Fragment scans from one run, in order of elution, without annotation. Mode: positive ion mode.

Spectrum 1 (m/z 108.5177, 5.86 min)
mz	Abundance
87.0046	100
88.0067	12
93.0452	16
96.0094	35

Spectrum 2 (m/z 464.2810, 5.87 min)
mz	Abundance
126.0211	22
159.1204	24
224.1445	18
225.0943	18
277.2182	19
323.2589	27
339.2612	18
401.2663	23
462.2498	18
464.2787	100

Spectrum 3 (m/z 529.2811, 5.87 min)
mz	Abundance
126.0208	18
173.1341	29
197.0810	100
253.1973	19
301.1726	20
395.2935	33
397.3095	43
413.3029	79
414.3035	34
415.3218	54

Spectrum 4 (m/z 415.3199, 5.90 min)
mz	Abundance
115.0385	12
119.0860	14
145.1021	15
213.1642	13
255.2061	12
395.2949	17
397.3106	100
398.3149	14
413.3056	51
415.3151	52

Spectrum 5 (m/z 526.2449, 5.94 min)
mz	Abundance
160.0416	12
197.0818	100
198.0870	12
263.1233	10
275.1262	9
401.2420	9
413.3085	29
523.3031	11
524.3311	9
526.2458	38

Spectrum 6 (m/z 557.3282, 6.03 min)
mz	Abundance
86.0921	12
145.1043	8
335.2131	8
336.2241	14
380.2202	8
380.2758	10
462.2757	9
477.3067	9
555.2919	11
557.3247	100

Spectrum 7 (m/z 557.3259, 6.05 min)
mz	Abundance
85.0283	8
86.0970	10
130.0876	9
144.0989	7
267.1686	7
335.2206	11
336.2186	8
370.1148	7
479.1319	7
557.3268	100

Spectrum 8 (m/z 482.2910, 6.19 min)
mz	Abundance
126.0236	16
133.1022	16
161.1322	16
163.1513	18
180.0309	27
339.2692	16
462.2672	22
464.2839	100
465.2862	23
476.2008	22

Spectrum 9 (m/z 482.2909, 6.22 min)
mz	Abundance
126.0242	18
133.1008	21
149.1343	18
162.0212	26
180.0328	23
189.1724	21
339.2739	17
464.2815	100
465.2888	26
480.2387	18

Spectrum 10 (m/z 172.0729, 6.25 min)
mz	Abundance
97.1004	10
102.9672	11
125.9614	7
130.0029	8
130.0622	9
138.9640	11
149.9826	9
150.0147	16
160.0168	12
172.0738	100

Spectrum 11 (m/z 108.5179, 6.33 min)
mz	Abundance
87.0042	27
96.0097	100
97.0111	80
98.0119	34

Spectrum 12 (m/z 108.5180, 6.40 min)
mz	Abundance
95.0101	19
95.8792	21
96.0088	100
96.0445	12
99.0164	27
99.9507	21

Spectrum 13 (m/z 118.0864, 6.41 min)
mz	Abundance
76.9322	7
77.9299	4
94.9424	10
106.0248	8
112.9364	9
112.9877	6
118.0846	100

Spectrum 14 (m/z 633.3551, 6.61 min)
mz	Abundance
86.0966	17
121.1006	9
126.0221	9
183.0668	10
189.1659	8
196.1081	9
200.1328	8
536.2281	9
537.2319	9
633.3541	100

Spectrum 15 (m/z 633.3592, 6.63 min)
mz	Abundance
157.1023	6
187.1478	5
460.2182	5
500.8107	4
504.3081	6
520.3060	4
536.2368	16
630.3298	5
631.3090	6
633.3602	100

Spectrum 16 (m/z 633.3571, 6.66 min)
mz	Abundance
120.0797	8
126.0217	5
133.1068	6
159.0954	4
419.2260	5
518.1865	5
532.9603	5
536.2403	9
538.3203	5
633.3538	100

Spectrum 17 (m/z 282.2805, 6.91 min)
mz	Abundance
79.0555	8
81.0703	8
82.0647	7
133.1001	7
193.0270	11
231.1120	7
241.8898	10
252.2686	13
261.1274	9
282.2833	100

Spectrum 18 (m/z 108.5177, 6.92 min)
mz	Abundance
86.0072	25
86.9011	10
87.0054	100
87.9083	17
95.0343	24
96.0093	99
98.0155	23

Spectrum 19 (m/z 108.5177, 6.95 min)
mz	Abundance
86.9862	44
87.0050	60
90.9490	43
95.0105	44
96.0099	100
98.0102	31

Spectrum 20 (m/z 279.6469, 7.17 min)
mz	Abundance
81.0726	43
86.0979	70
104.1107	100
112.9939	62
118.9203	46
181.0038	46
181.0311	54
184.0783	44
235.1135	62
251.9212	41

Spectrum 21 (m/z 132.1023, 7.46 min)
mz	Abundance
86.0966	100
91.0544	5
108.9939	5
113.9624	11
132.1037	98

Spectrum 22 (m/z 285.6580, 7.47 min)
mz	Abundance
85.0979	66
97.0900	62
136.9352	66
184.0755	100
217.0766	70
241.2435	55
244.0794	53
250.1267	55
267.8530	64
282.1344	57

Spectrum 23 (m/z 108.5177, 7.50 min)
mz	Abundance
87.0052	44
96.0097	100
97.0096	30
98.0131	27
105.0157	25

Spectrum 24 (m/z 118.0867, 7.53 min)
mz	Abundance
76.9331	17
118.0882	100

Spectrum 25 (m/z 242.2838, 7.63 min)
mz	Abundance
84.0836	85
106.0635	36
134.1112	100
140.9981	51
158.9806	67
163.1423	46
195.9686	64
199.7942	74
219.0719	90
220.9074	41

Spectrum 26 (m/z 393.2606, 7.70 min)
mz	Abundance
122.0250	8
135.1171	17
137.1347	19
150.1411	9
163.1580	13
310.2357	8
373.2314	13
376.3423	8
391.2653	9
393.2596	100

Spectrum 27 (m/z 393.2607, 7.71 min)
mz	Abundance
83.0858	6
159.0353	8
177.0063	8
182.0025	9
184.1182	10
205.1976	7
269.9468	8
358.1219	9
371.2506	8
393.2605	100

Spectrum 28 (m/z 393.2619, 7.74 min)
mz	Abundance
122.0252	16
132.0989	19
135.1191	16
162.8130	12
163.1112	12
237.2247	12
285.1585	18
371.7720	15
391.2380	16
393.2618	100

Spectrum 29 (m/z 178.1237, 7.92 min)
mz	Abundance
118.0830	10
119.0496	19
135.9282	7
153.9347	5
155.9326	4
158.9683	9
163.9872	5
178.1246	100

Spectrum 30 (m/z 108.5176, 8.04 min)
mz	Abundance
77.9975	55
87.0023	88
96.0077	100
98.0127	66

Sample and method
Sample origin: Mus musculus
MS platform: maXis
Preparation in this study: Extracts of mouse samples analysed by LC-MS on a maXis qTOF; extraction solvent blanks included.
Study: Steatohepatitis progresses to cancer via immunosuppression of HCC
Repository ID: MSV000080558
